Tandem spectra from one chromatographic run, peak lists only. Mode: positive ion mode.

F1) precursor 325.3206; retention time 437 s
M/Z: 325.3253 184.9754 283.1138 97.1032 196.1724 184.1920 111.1195 169.1327 183.9735 264.2244 309.1472 280.1776 143.1179 242.9997 265.8817 151.1455 242.2471 282.3115
abundance: 100 70 64 61 61 59 48 44 43 43 38 37 36 36 35 33 33 33

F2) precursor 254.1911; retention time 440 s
M/Z: 254.1916 172.0961 140.0444 125.1064 97.0991 170.0988 142.9536 149.1355 137.1307 196.1113 107.9647 194.0741 239.1480 153.1267 237.2248 233.0766 219.2151 221.1585
abundance: 100 16 14 13 13 12 11 10 10 10 10 10 9 9 9 8 8 8

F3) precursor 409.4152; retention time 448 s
M/Z: 409.4153 377.3322 195.1186 287.1610 333.3056 349.3342 110.1027 361.3475 322.3470 354.2548 367.2101 292.2607 280.2227 271.1580 182.1863 305.9309 331.3543 94.0260
abundance: 100 81 49 49 49 49 43 43 42 42 42 41 40 39 38 38 36 36

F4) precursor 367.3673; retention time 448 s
M/Z: 367.3667 350.3452 184.2045 196.1379 365.3457 254.0967 322.9326 327.2126 207.0073 224.0736 153.1557 310.1742 321.3233 298.8643 281.1820 365.2241 247.0816 203.1777
abundance: 100 81 69 69 66 57 57 57 56 51 50 47 47 38 37 37 36 34

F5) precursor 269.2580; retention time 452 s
M/Z: 187.1248 186.1118 124.0452 205.1378 263.9774 211.1209 269.2595 249.1170 199.9514 211.2018 197.0689 210.0505 250.1537 163.9873 204.8731 210.1254
abundance: 100 95 92 92 89 79 74 69 62 57 49 48 36 34 8 8

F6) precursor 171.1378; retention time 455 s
M/Z: 171.1387 129.0889
abundance: 100 20

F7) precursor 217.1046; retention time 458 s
M/Z: 217.1041 80.9449 173.9857 201.1029 178.7967 145.0670 144.1059 158.0937 188.1161 176.1587 104.0890 159.0927 190.1559
abundance: 100 43 33 29 28 26 23 23 22 19 18 11 3

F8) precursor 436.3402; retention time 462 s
M/Z: 436.3437 406.3324 407.3315 155.0596 360.3377 434.3474 406.4198 392.8237 379.2575 408.3420 210.9057 240.0831 434.2438 407.3663 349.1899 270.9536 407.6794 179.0559
abundance: 100 58 37 36 30 27 26 24 24 24 23 23 23 21 19 19 19 18

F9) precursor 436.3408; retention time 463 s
M/Z: 360.3263 436.3411 154.0682 361.3318 391.3469 95.0840 157.0912 392.2599 88.0441 155.0495 420.3893 212.0764 378.3670 388.8690 283.2670 308.2320 356.2052 214.0062
abundance: 100 96 46 45 44 44 40 40 39 37 36 36 36 36 34 33 33 32

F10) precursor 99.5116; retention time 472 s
M/Z: 97.0366 98.0065 97.0111 89.0000
abundance: 100 83 81 77

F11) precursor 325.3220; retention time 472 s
M/Z: 325.3222 163.1542 157.1336 284.2892 267.0826 123.1132 302.2230 158.9632 319.0660 323.3142 280.1143 285.2697 143.1203 303.2712 308.1308 264.2309 307.2868 285.2924
abundance: 100 38 35 29 25 25 24 22 22 22 22 20 20 20 19 18 17 12

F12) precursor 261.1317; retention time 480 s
M/Z: 261.1319 176.0773 184.1031 134.9992 220.0921 176.0984 107.9646 176.1221
abundance: 100 23 21 14 13 10 7 6

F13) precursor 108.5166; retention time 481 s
M/Z: 77.9309
abundance: 100

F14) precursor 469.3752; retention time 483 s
M/Z: 287.1853 466.4825 162.9039 180.0595 184.8910 198.0560 301.2033 341.0188 219.1728 402.2444 183.2106 239.1280 332.2714 379.3682 445.3282 467.5241 280.1102 161.0627
abundance: 100 87 81 73 69 69 69 67 66 66 64 63 60 60 58 57 55 54

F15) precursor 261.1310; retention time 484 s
M/Z: 261.1316 203.1300 192.1217 154.9451 163.0876 80.9433 242.1721 134.9922
abundance: 100 12 12 11 10 7 5 4

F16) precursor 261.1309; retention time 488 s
M/Z: 261.1329 259.1193 163.0975 135.0128 117.9053 213.9355 199.1119 202.1109 243.1721 114.0874 175.1154 239.8938 184.0941 106.1295 145.8776 156.9012 198.1536
abundance: 100 34 31 30 28 27 25 23 21 19 16 15 7 2 2 2 2

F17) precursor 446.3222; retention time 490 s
M/Z: 446.3205 202.9037 400.3197 429.3139 307.9000 402.8951 260.9860 282.8290 99.1156 115.0475 82.9839 416.7238 426.2381 107.9668 220.2045 167.0419 376.2539 183.2118
abundance: 100 52 47 45 44 42 41 40 39 38 37 37 37 36 36 35 35 34

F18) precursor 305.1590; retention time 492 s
M/Z: 305.1569 303.1376 191.0462 239.0764 107.9649 169.0241 159.0760 289.1030 265.2109 253.0310 283.9372 220.0603
abundance: 100 46 33 30 26 21 21 21 20 14 11 10

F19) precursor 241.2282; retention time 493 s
M/Z: 241.2281 172.1036 85.1037 173.1013 129.1053 99.0821 198.2188 113.1406 119.0549 186.0965 115.1543 192.9250 200.8615
abundance: 100 62 59 55 54 53 49 43 39 39 5 5 5

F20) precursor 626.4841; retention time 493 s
M/Z: 155.0594 101.0931 123.1219 507.2126 117.0545 609.4965 226.8810 441.3263 131.0759 296.8036 482.3081 217.0153 82.9992 474.6887 606.5697 200.9545 435.3168 624.5540
abundance: 100 96 93 83 79 79 71 69 67 65 65 61 57 57 57 54 53 53

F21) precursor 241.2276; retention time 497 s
M/Z: 241.2312 106.9486 140.0493 186.9760 172.0963 97.1010 135.1218 183.1193 130.0943 124.0767 114.0877 198.2185 224.0863 78.9577 201.9136 214.1513 107.0412
abundance: 100 60 50 47 45 44 44 44 41 41 40 35 32 30 30 26 9

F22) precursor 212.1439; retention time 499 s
M/Z: 212.1415 119.0806 126.0911 119.0611 169.0908
abundance: 100 22 15 5 5

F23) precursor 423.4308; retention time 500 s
M/Z: 423.4329 218.9341 421.4289 263.9098 398.2185 90.9761 335.3147 257.0910 226.9549 312.9608 393.3510 402.2437 348.3709 336.3713 405.3559 172.0950 407.3288 151.1497
abundance: 100 53 52 48 47 47 47 46 45 45 44 44 43 42 41 40 38 36

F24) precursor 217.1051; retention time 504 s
M/Z: 217.1029 146.0892 132.0539 160.1154 194.0860 205.1042
abundance: 100 18 15 14 10 2

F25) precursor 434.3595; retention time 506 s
M/Z: 434.3587 367.7630 241.2537 249.2051 235.1140 344.3157 111.1190 361.3137 390.2053 432.3015 360.3242 388.3694 419.3241 301.2718 391.3687 418.3150 389.3967 275.2066
abundance: 100 62 59 54 50 48 43 43 43 43 42 42 42 41 41 41 37 36

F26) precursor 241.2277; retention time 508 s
M/Z: 241.2299 113.1339 97.0970 226.1324 95.0818 156.9811 172.0914 158.0916 143.1175 194.0888 197.1504 106.9485 197.1308 205.8794
abundance: 100 53 44 44 39 38 34 34 33 31 27 23 13 4

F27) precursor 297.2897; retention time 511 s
M/Z: 297.2931 184.8892 143.1295 239.2480 145.1249 279.1411 239.1804 252.8766 123.1151 250.8625 99.1176 279.2325 83.0462 280.1702 278.9170 280.1436 116.0669 239.1527
abundance: 100 47 41 39 34 34 33 33 31 31 29 27 27 27 25 25 24 24

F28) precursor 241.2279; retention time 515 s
M/Z: 241.2287 95.0936 142.1608 132.0907 212.0993 113.1299 180.0731 202.9972 182.8881 133.9780 222.2034
abundance: 100 44 40 38 36 35 33 29 26 5 4

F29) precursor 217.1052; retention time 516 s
M/Z: 217.1047 174.0993 215.0980 80.9453 147.0885 174.9634 177.1265 209.9880
abundance: 100 18 15 14 12 11 11 1

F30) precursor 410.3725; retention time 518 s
M/Z: 410.3764 349.3326 348.3203 189.0164 376.3205 242.8445 85.0348 171.0669 268.0840 128.9517 183.0926 303.2570 408.2004 351.8692 366.3664 293.8889 184.8995 137.1424
abundance: 100 37 29 26 22 22 22 22 21 21 21 21 21 18 18 18 18 17

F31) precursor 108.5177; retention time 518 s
M/Z: 108.0537 108.0826 107.9627
abundance: 100 96 66

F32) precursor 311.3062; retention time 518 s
M/Z: 311.3069 217.2261 142.1229 121.0962 253.1795 226.9528 256.2701 260.8674 172.0956 126.1315 243.0242 229.8885 123.1197 184.8968 103.9212 244.9465
abundance: 100 31 27 25 23 21 20 20 19 18 18 16 14 13 3 3

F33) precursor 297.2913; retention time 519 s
M/Z: 167.0524 92.9537 141.1268 239.0886 143.1202 256.2702 158.9681 198.8658 215.0807 261.2562 184.8864 163.1236 234.1100 238.1028 115.9622 209.1247 236.1098 252.8697
abundance: 100 92 86 81 79 79 77 67 67 66 64 63 63 62 60 60 53 53

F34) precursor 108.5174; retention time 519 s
M/Z: 108.0777 108.0971 108.0599 107.9607
abundance: 100 64 58 49

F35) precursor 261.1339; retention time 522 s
M/Z: 261.1322 188.1281 164.1180 108.9650 192.1396 191.0930 214.0935 148.0185 204.0838 183.0954 202.0637 201.1350 184.9240 239.0057 137.0355 143.1797
abundance: 100 20 20 17 16 15 15 13 11 11 10 9 8 7 6 1

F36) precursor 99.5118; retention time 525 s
M/Z: 79.9983
abundance: 100

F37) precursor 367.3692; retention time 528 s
M/Z: 184.8907 365.3546 125.0955 198.0481 241.2270 328.8419 365.4045 252.8730 322.3471 120.9498 365.1195 197.1705 217.1267 199.9655 305.3208 123.1242 299.1993 229.0033
abundance: 100 99 83 79 75 70 69 68 66 64 57 55 55 54 53 52 51 50

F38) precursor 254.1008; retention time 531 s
M/Z: 172.0967 195.1320 85.0623 135.1196 195.0487 173.0960 184.8934 252.1934 215.1272 212.1370 193.1955 254.1026 186.1695 166.0619 194.0775 194.9849 169.1015 185.8929
abundance: 100 65 63 58 58 54 53 53 51 47 46 44 41 36 34 34 32 30

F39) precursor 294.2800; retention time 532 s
M/Z: 294.2811 226.9482 90.9768 98.1028 235.1360 125.1375 275.7519 161.0175 155.1186 158.9638 219.1672 265.2688 255.1286 153.1661 154.0581 203.0821 233.1342 229.9577
abundance: 100 47 40 22 20 20 20 19 19 18 18 17 16 15 14 13 12 12

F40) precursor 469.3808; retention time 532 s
M/Z: 469.3840 436.4286 422.4456 295.0896 467.4086 362.3510 282.8290 432.4090 241.0568 353.0260 225.8816 331.9819 190.9223 379.3531 466.4763 430.8848 211.0524 407.3610
abundance: 100 24 23 21 20 19 19 19 17 16 16 15 15 15 15 15 14 14

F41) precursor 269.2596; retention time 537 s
M/Z: 269.2633 190.0000 196.1716 186.1067 139.1447 226.2548 115.9618 251.1320 135.0014 80.9468 225.1228 212.0988 225.1019 210.0999 165.0995 191.0785 224.1275 231.1315
abundance: 100 18 16 14 14 13 13 13 12 12 12 11 11 10 10 9 9 8

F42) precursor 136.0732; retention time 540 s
M/Z: 136.0743 119.0609 96.0768 117.9570
abundance: 100 16 15 13

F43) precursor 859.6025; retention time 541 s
M/Z: 441.2979 442.3003 315.1570 296.9015 441.2123 107.0758 443.3065 446.8850 243.9427 650.7513 216.9254 372.8127 535.1027 441.4079 357.9089 810.7842 302.1453 515.6990
abundance: 100 21 19 13 11 11 11 10 10 10 10 10 10 9 9 9 9 9

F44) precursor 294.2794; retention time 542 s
M/Z: 294.2813 226.9490 221.1399 82.9445 90.9818 137.0953 252.2776 208.1559 248.9947 158.9596 213.1073 194.1050 167.0362 265.2533 179.8831 189.1237 196.1100 277.1393
abundance: 100 44 26 25 21 21 18 18 18 17 17 17 15 13 12 11 10 6

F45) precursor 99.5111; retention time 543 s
M/Z: 88.0039 97.0086 80.9360
abundance: 100 73 33

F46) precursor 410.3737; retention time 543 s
M/Z: 410.3729 408.3424 376.3187 333.3175 216.9278 114.1319 374.2997 99.0994 325.0869 297.1858 335.7478 144.9951 207.1503 339.3677 136.1192 124.1094 402.2194 238.2151
abundance: 100 33 27 26 22 21 21 20 20 20 19 19 19 19 18 18 18 17

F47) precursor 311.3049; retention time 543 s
M/Z: 311.3067 309.2905 268.1771 175.0310 223.2202 123.1125 244.8489 252.8766 293.0667 90.9723 254.1378 225.1313 225.1582 294.2558 196.1991 309.1315 137.1278 175.0942
abundance: 100 30 19 19 18 18 17 16 13 13 13 12 12 11 10 9 8 5

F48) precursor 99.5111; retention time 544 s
M/Z: 88.0044 82.9354 97.0066
abundance: 100 96 61

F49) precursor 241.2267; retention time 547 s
M/Z: 241.2284 87.0446 198.2242 83.0833 160.0269 201.1198 200.0779 200.1313 210.9764 141.1025 178.9589 177.1284 124.0452 173.1004 223.0331 167.1826 238.1691 238.8907
abundance: 100 25 24 22 22 15 14 14 14 14 13 13 11 11 10 10 8 7

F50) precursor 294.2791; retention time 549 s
M/Z: 294.2755 226.9522 90.9740 158.9629 167.0618 183.0540 249.1390 265.2548 217.9994 227.9622 235.1503 218.1520 239.2227 82.9499 107.0840 260.7762 250.8648 279.1419
abundance: 100 79 44 35 33 30 30 30 25 25 25 24 24 24 24 24 20 18

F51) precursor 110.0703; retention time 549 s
M/Z: 110.0713 107.0613 100.0109
abundance: 100 44 41

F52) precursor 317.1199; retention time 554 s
M/Z: 317.1187 136.0705 218.1432 211.1555 223.1489 158.9648 199.1537 211.0602 129.1001 234.8973 314.9861 190.9062 174.0224 298.1874 121.0956 315.2574 141.0718 314.2772
abundance: 100 55 53 50 48 45 43 43 42 42 42 38 37 36 34 32 28 26

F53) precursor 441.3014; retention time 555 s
M/Z: 441.3022 439.3930 106.0475 152.1926 182.9007 90.9752 376.1251 212.1244 234.9339 270.1537 232.1629 192.1790 333.3404 263.0833 183.9940 272.9878 331.0394 224.1956
abundance: 100 82 63 54 52 50 48 46 46 46 45 43 43 42 41 41 41 38

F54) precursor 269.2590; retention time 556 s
M/Z: 269.2569 247.1377 240.1584 84.0892 133.9797 135.0031 211.1006 172.1110 253.1118 214.1272 208.1788 125.1348 132.9621 226.2565 132.9805 142.0630 157.0903 83.0821
abundance: 100 25 20 20 19 19 18 18 17 15 15 14 14 14 14 14 13 12

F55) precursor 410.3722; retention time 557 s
M/Z: 410.3750 376.3166 377.3220 350.3424 250.1806 348.3299 227.1254 296.2987 187.1465 133.0883 178.1194 125.1303 224.8658 366.4141 109.1367 408.3310 256.9664 189.1619
abundance: 100 69 31 28 27 21 17 17 16 16 16 15 15 15 14 14 14 13

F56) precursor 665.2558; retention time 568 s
M/Z: 665.2656 90.9741 232.1022 292.1042 200.9562 661.5729 115.1088 622.2561 321.1429 623.2578 663.5944 227.9591 397.2346 382.1602 533.7924 293.1142 520.2234 563.3732
abundance: 100 67 52 50 49 49 47 47 47 47 47 45 43 42 42 41 41 40

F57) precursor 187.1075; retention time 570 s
M/Z: 120.9884 127.0906 119.9755 142.1103 104.9528
abundance: 100 87 81 73 13

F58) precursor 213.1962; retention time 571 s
M/Z: 213.1967 195.0894 119.0607 173.0916 195.1199 89.0613 155.0523 133.0813 120.0804 196.1238 119.0759 134.0855 210.2521
abundance: 100 15 15 14 14 14 13 11 10 8 7 6 2

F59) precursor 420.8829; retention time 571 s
M/Z: 226.9505 216.9233 287.9733 287.1069 281.2451 95.0796 403.3683 358.3187 376.3188 405.3370 107.9642 419.3346 137.1324 218.9270 149.0207 335.3288 418.7415 419.2191
abundance: 100 85 74 73 72 69 69 68 68 68 67 67 66 66 65 65 62 61

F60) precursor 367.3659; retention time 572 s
M/Z: 367.3687 323.3827 183.1508 352.3449 97.1020 304.0176 323.3148 154.1315 139.1537 87.9764 163.1125 189.1290 138.1354 251.2711 365.1971 236.9279 269.2557 155.1129
abundance: 100 11 10 10 10 9 9 9 8 8 8 8 8 8 8 7 7 7

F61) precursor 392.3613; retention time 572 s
M/Z: 392.3625 349.3525 153.1063 301.1437 211.1439 226.9495 96.0826 142.9553 390.1968 233.9140 376.3486 322.2500 375.3234 226.9706 357.2169 359.1321 139.1279 323.2433
abundance: 100 45 31 29 27 27 25 25 25 23 23 22 21 21 19 19 17 16

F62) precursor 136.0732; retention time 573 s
M/Z: 136.0717 108.0738 88.0454 117.9569 132.9071
abundance: 100 27 24 15 3

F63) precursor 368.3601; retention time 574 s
M/Z: 368.3640 350.3448 137.1301 171.1455 172.0973 351.3454 125.1325 263.1703 107.9684 124.0872 253.8683 255.2418 295.1088 224.1151 311.2743 85.0967 167.1774 298.0637
abundance: 100 31 29 29 28 27 26 25 24 24 24 24 24 23 22 22 21 21

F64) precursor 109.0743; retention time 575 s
M/Z: 109.0754 91.9591 79.9445 83.0440
abundance: 100 20 3 3

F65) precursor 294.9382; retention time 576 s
M/Z: 226.9533 90.9746 158.9616 247.2365 82.9426 184.8904 251.0694 183.0539 163.1480 293.2095 165.1400 265.1446 135.0034 254.2866 265.2498 293.1686 235.1197 293.2503
abundance: 100 54 54 20 18 18 17 17 16 16 15 14 12 11 10 9 8 8

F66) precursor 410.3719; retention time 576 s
M/Z: 410.3721 376.3200 348.3289 216.9217 377.3159 368.3498 142.0582 142.1221 350.3433 81.0190 115.0299 125.0925 95.0834 182.1555 262.2679 90.9760 128.1057 321.3480
abundance: 100 39 32 28 26 23 23 22 22 20 20 20 20 19 19 19 18 17

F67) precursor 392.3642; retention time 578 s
M/Z: 392.3677 263.1348 226.9487 349.3502 267.1588 261.9557 226.9845 196.2101 256.0524 375.3349 390.3107 124.0894 333.1588 97.1026 166.1635 90.9766 377.3560 289.0708
abundance: 100 74 66 65 64 62 58 55 55 55 55 47 47 45 45 42 41 40

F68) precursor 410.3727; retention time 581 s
M/Z: 410.3737 376.3152 348.3333 338.3573 216.9234 377.3212 345.2381 362.3360 376.3679 331.2961 226.9472 303.3211 190.0927 408.3554 90.9760 103.0368 276.8776 280.2323
abundance: 100 45 42 31 29 28 27 24 24 22 22 22 21 21 20 20 20 20

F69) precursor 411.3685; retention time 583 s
M/Z: 376.3191 409.4089 97.0986 107.9642 334.3137 158.9631 377.3214 161.1379 338.3442 221.2225 242.9206 184.1665 358.3052 109.0640 109.1034 232.2112 295.1293 267.0970
abundance: 100 56 53 47 41 39 39 38 36 35 35 33 33 33 32 32 32 30

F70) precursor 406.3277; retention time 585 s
M/Z: 406.3285 360.3214 134.9987 184.8854 178.1299 368.3116 367.1868 132.9873 345.1235 360.2406 275.1765 336.9836 179.0838 341.0947 145.1195 204.0655 208.8843 404.1672
abundance: 100 48 23 17 17 16 15 15 15 13 13 12 12 12 11 11 11 11

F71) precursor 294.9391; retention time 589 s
M/Z: 158.9632 226.9499 90.9762 149.8129 160.0016 214.8171 91.9762 118.9306 255.1115 125.1325 228.9447 293.2060 252.8745 100.0735 238.1290 293.2703 227.1283 198.2231
abundance: 100 81 57 36 29 29 28 28 25 24 23 23 22 20 20 20 19 18

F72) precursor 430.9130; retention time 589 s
M/Z: 226.9503 158.9616 429.3205 362.9209 298.0979 90.9730 141.1000 221.1308 194.1851 241.2316 347.3469 228.9507 288.9254 161.0108 429.2707 372.1638 82.9879 428.7312
abundance: 100 39 20 19 17 16 16 15 15 15 15 15 14 14 14 13 13 13

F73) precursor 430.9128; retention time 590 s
M/Z: 226.9505 158.9627 90.9755 104.8652 388.3609 413.3802 295.1121 312.2923 362.9398 429.3819 390.3342 227.9560 364.0884 429.3141 365.1248 205.1063 229.0078 365.3224
abundance: 100 33 16 15 15 13 13 11 11 11 10 10 10 10 10 9 9 9

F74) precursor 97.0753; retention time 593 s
M/Z: 97.0744 91.6466
abundance: 100 24

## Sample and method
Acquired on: maXis
Method: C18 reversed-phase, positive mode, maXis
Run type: blank
Project: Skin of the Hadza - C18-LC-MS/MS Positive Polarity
